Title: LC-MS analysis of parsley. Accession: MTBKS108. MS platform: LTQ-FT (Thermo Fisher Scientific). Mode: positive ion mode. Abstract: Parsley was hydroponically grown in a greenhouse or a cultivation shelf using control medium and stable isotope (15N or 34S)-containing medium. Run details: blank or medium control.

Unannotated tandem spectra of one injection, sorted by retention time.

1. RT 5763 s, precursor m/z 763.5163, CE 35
m/z, I (%)
371.032, 23
381.406, 25
533.585, 23
544.442, 32
547.744, 37
601.248, 22
631.315, 23
642.037, 26
662.505, 23
675.621, 33
678.768, 25
704.181, 22
717.547, 50
727.477, 42
744.678, 53
745.543, 100
746.679, 45
754.960, 23

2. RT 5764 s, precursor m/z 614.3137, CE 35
m/z, I (%)
277.101, 17
337.417, 19
351.390, 24
429.172, 25
509.377, 24
533.236, 16
551.400, 18
553.602, 42
555.466, 20
558.591, 19
564.514, 19
567.541, 48
570.347, 22
577.887, 20
582.844, 21
595.532, 96
596.365, 100
597.420, 72

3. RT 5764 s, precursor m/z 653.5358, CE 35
m/z, I (%)
265.255, 2
323.272, 3
383.261, 4
385.217, 2
387.316, 5
389.346, 4
401.345, 3
403.456, 10
443.466, 5
471.369, 3
481.372, 2
599.747, 4
607.422, 3
615.620, 2
617.270, 2
634.855, 15
635.683, 100
636.642, 4

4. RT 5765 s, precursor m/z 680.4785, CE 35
m/z, I (%)
309.305, 14
354.147, 19
412.227, 12
511.671, 13
544.495, 13
563.471, 17
568.736, 15
577.208, 11
590.583, 28
593.114, 16
620.331, 13
625.075, 13
634.754, 22
644.656, 17
649.521, 11
661.594, 64
662.591, 100
663.703, 17

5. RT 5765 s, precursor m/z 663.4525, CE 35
m/z, I (%)
495.431, 5
496.402, 3
551.309, 41
552.398, 20
607.356, 100
608.463, 53

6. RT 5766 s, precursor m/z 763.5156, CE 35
m/z, I (%)
257.268, 17
285.187, 17
463.458, 23
523.648, 23
534.668, 21
554.599, 19
600.157, 22
601.937, 16
644.370, 15
663.786, 21
687.512, 17
691.134, 15
717.502, 32
727.238, 20
744.768, 64
745.495, 100
746.474, 43
747.266, 28

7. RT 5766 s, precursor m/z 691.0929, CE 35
m/z, I (%)
373.109, 17
430.050, 19
485.201, 18
504.277, 56
505.266, 27
519.323, 16
531.191, 22
591.044, 18
629.566, 36
631.959, 23
632.646, 19
644.002, 20
645.549, 19
649.436, 17
654.401, 34
655.317, 38
672.577, 98
673.531, 100

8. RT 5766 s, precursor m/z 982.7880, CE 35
m/z, I (%)
379.366, 56
407.940, 46
445.239, 66
555.525, 49
557.088, 56
657.733, 64
712.870, 80
797.900, 60
820.214, 50
868.648, 74
893.763, 44
909.315, 96
925.681, 50
940.433, 60
941.995, 45
965.705, 95
966.354, 49
982.799, 100

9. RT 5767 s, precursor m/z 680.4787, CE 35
m/z, I (%)
256.875, 6
337.299, 7
477.500, 7
507.531, 8
509.396, 11
539.499, 12
563.700, 7
565.663, 9
585.492, 5
620.532, 11
623.472, 6
635.463, 10
636.535, 12
644.472, 14
661.579, 46
662.500, 100
663.495, 13
671.651, 5

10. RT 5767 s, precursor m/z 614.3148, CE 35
m/z, I (%)
293.219, 13
367.414, 13
427.262, 22
482.257, 14
525.527, 19
540.632, 16
553.420, 29
556.115, 15
564.408, 12
567.609, 53
568.516, 16
572.291, 17
577.513, 20
578.571, 16
582.700, 22
595.492, 100
596.448, 57
597.391, 72

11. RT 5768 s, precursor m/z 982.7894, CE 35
m/z, I (%)
375.392, 39
557.400, 42
595.948, 53
636.902, 32
669.480, 40
683.281, 47
685.085, 33
686.162, 37
699.542, 66
709.398, 35
902.306, 34
909.691, 67
937.786, 60
956.792, 39
963.846, 87
964.595, 100
965.562, 51
966.752, 54

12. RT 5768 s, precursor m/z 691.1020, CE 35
m/z, I (%)
296.117, 17
361.305, 16
405.249, 15
504.609, 22
505.449, 19
519.475, 15
532.679, 24
560.558, 26
589.564, 24
623.034, 13
630.730, 13
633.455, 15
645.600, 15
649.623, 20
654.691, 17
655.599, 25
672.584, 100
673.572, 81

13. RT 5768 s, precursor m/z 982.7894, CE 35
m/z, I (%)
509.303, 46
521.911, 35
551.779, 58
719.588, 60
727.747, 42
736.865, 75
777.022, 41
782.463, 47
863.908, 39
894.399, 83
897.864, 43
920.617, 40
923.124, 47
924.936, 68
964.826, 100
965.500, 44
966.417, 73
967.072, 97

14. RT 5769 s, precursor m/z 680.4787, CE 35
m/z, I (%)
306.352, 7
324.852, 9
474.494, 10
529.570, 6
542.700, 9
592.521, 11
609.248, 7
615.236, 10
619.718, 9
625.703, 10
630.627, 9
634.235, 8
636.864, 18
644.627, 14
648.791, 7
661.613, 47
662.535, 100
663.449, 20

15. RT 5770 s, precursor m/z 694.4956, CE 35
m/z, I (%)
525.471, 2
607.373, 9
663.386, 100

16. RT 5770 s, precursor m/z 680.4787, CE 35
m/z, I (%)
371.364, 10
437.033, 10
439.452, 8
448.732, 15
515.288, 17
517.605, 10
550.662, 9
618.721, 19
621.586, 16
624.481, 11
625.601, 22
628.162, 9
637.698, 8
649.703, 10
653.617, 10
654.624, 12
662.673, 49
663.679, 100

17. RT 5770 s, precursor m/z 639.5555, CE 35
m/z, I (%)
204.999, 6
219.016, 5
275.267, 7
283.299, 8
317.115, 5
369.313, 13
371.366, 15
387.153, 29
389.328, 100
390.433, 26
404.434, 6
406.242, 10
407.036, 51
408.085, 12
611.593, 23
612.578, 9
621.515, 71
622.531, 40

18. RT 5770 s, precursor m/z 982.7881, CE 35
m/z, I (%)
540.028, 55
651.379, 44
661.419, 50
667.364, 93
711.759, 47
795.785, 44
855.056, 40
858.068, 58
861.350, 56
870.923, 42
922.049, 75
936.498, 43
938.461, 48
946.581, 78
963.635, 96
964.680, 100
965.990, 72
972.730, 63

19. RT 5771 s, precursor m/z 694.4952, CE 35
m/z, I (%)
525.496, 2
607.274, 7
663.359, 100

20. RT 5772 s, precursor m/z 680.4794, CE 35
m/z, I (%)
269.177, 8
389.317, 7
435.430, 11
441.286, 11
477.541, 8
481.434, 7
491.062, 11
507.421, 12
521.340, 8
547.667, 7
567.446, 10
621.711, 20
625.212, 9
635.386, 15
645.580, 11
649.490, 9
662.731, 29
663.559, 100

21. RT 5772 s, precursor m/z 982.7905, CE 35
m/z, I (%)
438.232, 25
471.328, 24
604.362, 24
698.661, 35
713.424, 46
729.550, 25
781.831, 33
797.411, 22
805.317, 33
814.700, 43
852.326, 23
901.252, 41
914.838, 34
923.744, 48
951.016, 23
964.200, 72
964.960, 100
966.050, 50

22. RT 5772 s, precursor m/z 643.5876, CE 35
m/z, I (%)
390.371, 16
391.381, 12
395.089, 11
408.426, 16
428.376, 18
435.307, 10
508.941, 11
513.466, 19
525.643, 12
539.299, 11
565.170, 10
569.399, 12
585.302, 12
586.525, 16
597.111, 51
607.284, 27
624.781, 55
625.640, 100

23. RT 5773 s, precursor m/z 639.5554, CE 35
m/z, I (%)
186.983, 7
205.011, 11
249.233, 6
283.174, 13
369.315, 16
371.379, 16
387.202, 58
388.361, 20
389.303, 100
390.394, 18
406.284, 17
406.937, 54
407.913, 17
611.541, 14
612.714, 18
621.578, 90
622.555, 44
623.726, 9

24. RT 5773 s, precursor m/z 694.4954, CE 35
m/z, I (%)
525.369, 2
607.449, 5
663.373, 100
675.904, 2

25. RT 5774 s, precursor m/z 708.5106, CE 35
m/z, I (%)
607.387, 19
662.881, 8
663.488, 100
689.749, 3
690.433, 5

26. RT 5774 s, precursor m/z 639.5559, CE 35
m/z, I (%)
205.000, 7
219.111, 9
283.314, 6
369.208, 26
370.288, 8
371.268, 22
372.355, 9
387.171, 44
388.749, 45
389.381, 100
390.408, 24
406.258, 15
406.908, 67
407.901, 16
611.622, 27
612.562, 12
621.559, 88
622.688, 36

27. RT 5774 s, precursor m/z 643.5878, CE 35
m/z, I (%)
207.100, 19
284.746, 15
295.193, 22
376.041, 14
457.421, 16
475.513, 20
495.907, 16
569.564, 27
583.330, 19
585.462, 25
586.751, 18
597.130, 30
598.742, 29
602.049, 17
612.261, 21
624.854, 85
625.632, 100
626.471, 14

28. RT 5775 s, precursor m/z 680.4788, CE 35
m/z, I (%)
391.397, 13
437.238, 15
537.325, 12
549.327, 17
551.637, 18
575.416, 38
593.492, 14
607.607, 13
620.898, 17
621.562, 22
623.634, 14
625.549, 19
634.887, 16
637.424, 22
657.811, 12
662.654, 48
663.458, 100
664.170, 19

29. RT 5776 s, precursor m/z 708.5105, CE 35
m/z, I (%)
607.394, 22
663.366, 100
689.639, 3
690.552, 3

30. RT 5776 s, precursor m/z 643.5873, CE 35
m/z, I (%)
355.300, 16
372.004, 22
389.398, 38
392.365, 21
393.413, 26
537.213, 23
558.411, 16
569.178, 23
582.763, 20
583.758, 22
597.244, 30
599.481, 21
600.682, 18
602.041, 29
607.812, 22
624.778, 100
625.639, 65
626.508, 17
